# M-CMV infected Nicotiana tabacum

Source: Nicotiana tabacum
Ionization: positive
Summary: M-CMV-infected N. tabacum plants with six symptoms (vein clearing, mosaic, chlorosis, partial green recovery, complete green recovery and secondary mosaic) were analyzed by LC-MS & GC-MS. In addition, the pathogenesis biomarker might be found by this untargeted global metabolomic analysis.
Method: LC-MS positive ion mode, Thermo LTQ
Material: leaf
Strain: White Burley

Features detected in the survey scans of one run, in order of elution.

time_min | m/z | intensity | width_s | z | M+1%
1.25 | 409.1 | 1.1e4 | 6 | - | -
1.25 | 170.1 | 3.7e4 | 2 | - | -
1.25 | 160.2 | 3.1e4 | 4 | - | -
1.25 | 145.1 | 2.5e4 | 19 | - | -
1.25 | 190.2 | 2.5e4 | 3 | - | -
1.25 | 138.2 | 2.0e4 | 3 | - | -
1.25 | 158.3 | 1.3e4 | 7 | - | -
1.25 | 240.1 | 1.1e4 | 2 | - | -
1.26 | 110.9 | 2.2e4 | 7 | - | -
1.26 | 363.9 | 1.9e4 | 2 | 1 | 31
1.26 | 352.2 | 1.9e4 | 2 | - | -
1.26 | 664.1 | 1.4e4 | 2 | 1 | 34
1.27 | 401.7 | 5.9e4 | 1 | 1 | 15
1.27 | 292.2 | 3.5e4 | 2 | 1 | 31
1.27 | 224.2 | 2.8e4 | 8 | - | -
1.27 | 406.9 | 2.5e4 | 5 | - | -
1.27 | 258.2 | 1.6e4 | 1 | - | -
1.27 | 630.9 | 1.2e4 | 2 | 1 | 28
1.27 | 316.1 | 3.8e4 | 2 | - | -
1.27 | 225.0 | 3.0e4 | 3 | - | -
1.27 | 522.1 | 2.8e4 | 2 | - | -
1.28 | 215.1 | 5.1e4 | 6 | - | -
1.29 | 199.1 | 2.6e4 | 15 | - | -
1.29 | 227.2 | 2.1e4 | 4 | - | -
1.29 | 230.2 | 1.2e4 | 4 | - | -
1.29 | 341.3 | 2.2e4 | 2 | - | -
1.29 | 344.3 | 1.7e4 | 2 | - | -
1.30 | 95.5 | 1.4e4 | 4 | - | -
1.31 | 234.0 | 4.4e4 | 3 | 1 | 27
1.31 | 245.2 | 2.2e4 | 3 | - | -
1.31 | 384.1 | 1.3e4 | 2 | - | -
1.31 | 213.1 | 1.1e4 | 6 | - | -
1.31 | 321.0 | 4.2e4 | 1 | - | -
1.31 | 320.2 | 2.0e4 | 2 | - | -
1.32 | 366.1 | 4.1e4 | 2 | 1 | 15
1.32 | 321.9 | 3.5e4 | 2 | - | -
1.32 | 107.0 | 2.5e4 | 2 | - | -
1.32 | 267.0 | 2.2e4 | 2 | 1 | 19
1.32 | 551.3 | 1.0e4 | 2 | - | -
1.33 | 147.1 | 5.3e4 | 2 | - | -
1.33 | 515.5 | 2.4e4 | 1 | 1 | 25
1.33 | 288.1 | 2.2e4 | 2 | - | -
1.33 | 290.1 | 2.1e4 | 2 | - | -
1.33 | 257.2 | 1.7e4 | 4 | - | -
1.33 | 236.1 | 1.3e4 | 2 | - | -
1.33 | 272.2 | 1.3e4 | 2 | - | -
1.33 | 219.2 | 1.2e4 | 2 | - | -
1.33 | 259.2 | 1.2e4 | 2 | - | -
1.33 | 214.2 | 3.5e4 | 2 | - | -
1.33 | 413.3 | 3.1e4 | 2 | 1 | 23
1.33 | 146.3 | 2.6e4 | 2 | - | -
1.33 | 221.2 | 2.4e4 | 2 | - | -
1.33 | 441.0 | 2.3e4 | 2 | - | -
1.33 | 148.2 | 2.2e4 | 17 | - | -
1.33 | 229.2 | 1.4e4 | 17 | - | -
1.33 | 294.2 | 1.3e4 | 2 | - | -
1.33 | 340.3 | 1.2e4 | 1 | - | -
1.33 | 289.2 | 1.1e4 | 2 | - | -
1.34 | 274.2 | 3.0e4 | 3 | - | -
1.34 | 346.2 | 1.4e4 | 2 | - | -
1.34 | 342.1 | 1.2e4 | 2 | - | -
1.35 | 249.2 | 2.3e4 | 2 | - | -
1.35 | 509.2 | 1.5e4 | 2 | 1 | 21
1.35 | 416.0 | 5.9e4 | 2 | 1 | 26
1.35 | 208.1 | 2.6e4 | 2 | - | -
1.35 | 477.1 | 2.2e4 | 2 | 1 | 27
1.35 | 312.2 | 2.1e4 | 2 | 1 | 31
1.35 | 461.1 | 1.9e4 | 2 | 1 | 40
1.35 | 464.1 | 1.6e4 | 2 | - | -
1.35 | 470.3 | 1.5e4 | 2 | 1 | 39
1.35 | 269.3 | 1.3e4 | 3 | - | -
1.35 | 275.2 | 1.3e4 | 3 | - | -
1.35 | 251.1 | 1.2e4 | 3 | - | -
1.35 | 424.2 | 1.2e4 | 4 | - | -
1.35 | 795.0 | 1.0e4 | 2 | - | -
1.36 | 378.0 | 4.5e4 | 2 | 1 | 12
1.36 | 121.1 | 2.9e4 | 2 | - | -
1.36 | 318.1 | 1.9e4 | 2 | - | -
1.36 | 82.8 | 1.9e4 | 10 | - | -
1.36 | 270.1 | 1.8e4 | 4 | - | -
1.36 | 232.2 | 1.7e4 | 2 | - | -
1.36 | 258.9 | 1.6e4 | 2 | - | -
1.36 | 317.0 | 1.5e4 | 3 | - | -
1.36 | 189.2 | 2.1e4 | 3 | - | -
1.36 | 319.1 | 1.8e4 | 2 | - | -
1.36 | 790.1 | 1.4e4 | 2 | 1 | 46
1.36 | 385.3 | 1.1e4 | 2 | - | -
1.37 | 375.0 | 2.9e4 | 2 | - | -
1.37 | 363.0 | 2.6e4 | 1 | 1 | 28
1.37 | 357.3 | 2.0e4 | 2 | - | -
1.37 | 209.3 | 1.7e4 | 3 | - | -
1.37 | 374.1 | 1.5e4 | 2 | - | -
1.37 | 359.3 | 1.3e4 | 3 | - | -
1.38 | 142.2 | 3.0e4 | 2 | - | -
1.38 | 430.0 | 2.1e4 | 2 | 1 | 31
1.38 | 425.4 | 2.0e4 | 2 | - | -
1.38 | 426.2 | 1.4e4 | 3 | 1 | 34
1.38 | 238.2 | 1.2e4 | 2 | - | -
1.38 | 267.2 | 5.7e4 | 2 | - | -
1.38 | 113.0 | 3.9e4 | 2 | - | -
1.38 | 177.2 | 2.4e4 | 2 | - | -
1.38 | 734.0 | 1.8e4 | 1 | 1 | 38
1.38 | 453.5 | 1.4e4 | 1 | - | -
1.38 | 263.1 | 1.2e4 | 4 | - | -
1.38 | 630.4 | 1.2e4 | 2 | - | -
1.38 | 314.1 | 1.2e4 | 6 | - | -
1.38 | 252.2 | 1.1e4 | 2 | - | -
1.38 | 429.1 | 1.0e4 | 2 | - | -
1.39 | 542.2 | 3.7e4 | 2 | 1 | 26
1.39 | 206.1 | 3.3e4 | 2 | - | -
1.39 | 241.2 | 2.9e4 | 14 | - | -
1.39 | 262.1 | 2.2e4 | 2 | - | -
1.39 | 174.1 | 1.9e4 | 7 | - | -
1.39 | 511.0 | 1.6e4 | 2 | 1 | 17
1.39 | 307.3 | 1.5e4 | 3 | - | -
1.39 | 376.0 | 1.2e4 | 3 | - | -
1.39 | 237.2 | 1.2e4 | 8 | - | -
1.40 | 193.0 | 4.1e4 | 3 | - | -
1.40 | 441.1 | 3.9e4 | 3 | 1 | 28
1.40 | 440.4 | 1.6e4 | 3 | - | -
1.40 | 248.2 | 1.3e4 | 3 | - | -
1.40 | 156.2 | 1.2e4 | 2 | - | -
1.41 | 260.3 | 2.8e4 | 3 | - | -
1.41 | 330.1 | 4.8e4 | 2 | 1 | 19
1.41 | 261.3 | 4.0e4 | 3 | - | -
1.41 | 214.3 | 2.9e4 | 2 | - | -
1.41 | 160.2 | 2.0e4 | 8 | - | -
1.42 | 151.1 | 4.3e4 | 6 | - | -
1.42 | 141.1 | 3.1e4 | 2 | - | -
1.42 | 353.8 | 2.5e4 | 3 | 1 | 25
1.42 | 255.4 | 2.1e4 | 3 | - | -
1.42 | 408.0 | 1.7e4 | 2 | - | -
1.42 | 396.1 | 1.4e4 | 3 | - | -
1.42 | 220.2 | 1.1e4 | 3 | - | -
1.43 | 353.3 | 2.9e4 | 2 | - | -
1.43 | 322.1 | 2.0e4 | 2 | - | -
1.43 | 324.9 | 1.9e4 | 4 | - | -
1.43 | 219.2 | 1.8e4 | 2 | - | -
1.43 | 354.2 | 1.6e4 | 3 | - | -
1.43 | 343.2 | 1.4e4 | 2 | - | -
1.43 | 684.2 | 1.4e4 | 3 | - | -
1.43 | 337.3 | 1.2e4 | 2 | - | -
1.43 | 175.1 | 1.1e4 | 4 | - | -
1.43 | 395.2 | 1.1e4 | 3 | - | -
1.43 | 192.1 | 3.6e4 | 3 | - | -
1.43 | 169.1 | 2.7e4 | 20 | - | -
1.43 | 391.2 | 2.5e4 | 8 | - | -
1.43 | 221.2 | 1.5e4 | 3 | - | -
1.43 | 242.2 | 1.2e4 | 7 | - | -
1.43 | 268.1 | 1.0e4 | 4 | - | -
1.44 | 296.1 | 1.8e4 | 2 | - | -
1.45 | 226.0 | 6.3e4 | 2 | - | -
1.45 | 236.1 | 1.9e4 | 5 | - | -
1.45 | 305.2 | 1.5e4 | 8 | - | -
1.45 | 344.2 | 1.3e4 | 2 | - | -
1.45 | 300.2 | 1.3e4 | 4 | - | -
1.45 | 253.2 | 1.2e4 | 5 | - | -
1.45 | 277.2 | 1.1e4 | 5 | - | -
1.46 | 286.2 | 2.6e4 | 2 | - | -
1.46 | 291.2 | 2.1e4 | 2 | - | -
1.46 | 478.5 | 1.5e4 | 3 | 1 | 33
1.46 | 319.0 | 6.2e4 | 3 | 1 | 14
1.46 | 228.1 | 1.4e4 | 2 | - | -
1.46 | 216.2 | 1.3e4 | 6 | - | -
1.47 | 263.0 | 3.9e4 | 1 | 1 | 24
1.47 | 214.1 | 2.8e4 | 2 | - | -
1.47 | 410.1 | 2.2e4 | 3 | - | -
1.47 | 322.2 | 1.8e4 | 2 | - | -
1.47 | 262.3 | 1.5e4 | 2 | - | -
1.47 | 319.2 | 1.5e4 | 4 | - | -
1.47 | 306.3 | 1.5e4 | 2 | - | -
1.47 | 411.1 | 1.3e4 | 2 | - | -
1.48 | 95.4 | 1.5e4 | 3 | - | -
1.48 | 233.2 | 1.2e4 | 8 | - | -
1.48 | 435.4 | 1.0e4 | 2 | 1 | 23
1.48 | 166.0 | 3.0e4 | 3 | - | -
1.48 | 288.3 | 1.6e4 | 3 | - | -
1.48 | 474.5 | 1.2e4 | 2 | - | -
1.48 | 254.1 | 1.1e4 | 2 | - | -
1.49 | 106.0 | 2.2e4 | 15 | - | -
1.49 | 200.1 | 2.2e4 | 12 | - | -
1.49 | 85.0 | 1.5e4 | 9 | - | -
1.49 | 475.5 | 1.3e4 | 2 | - | -
1.50 | 284.1 | 4.0e4 | 2 | - | -
1.50 | 303.6 | 2.3e4 | 2 | - | -
1.50 | 401.3 | 2.2e4 | 2 | 1 | 30
1.50 | 297.2 | 1.5e4 | 4 | - | -
1.50 | 289.2 | 1.5e4 | 2 | - | -
1.50 | 431.3 | 1.5e4 | 1 | - | -
1.50 | 178.1 | 1.1e4 | 15 | - | -
1.50 | 328.2 | 1.1e4 | 2 | - | -
1.51 | 333.4 | 1.9e4 | 1 | - | -
1.51 | 327.2 | 1.4e4 | 3 | - | -
1.51 | 459.1 | 1.2e4 | 1 | - | -
1.51 | 315.1 | 1.2e4 | 1 | - | -
1.51 | 589.2 | 1.1e4 | 5 | - | -
1.52 | 89.1 | 5.7e4 | 2 | - | -
1.52 | 207.3 | 3.9e4 | 2 | - | -
1.52 | 524.9 | 2.4e4 | 2 | - | -
1.52 | 368.1 | 2.0e4 | 2 | 1 | 38
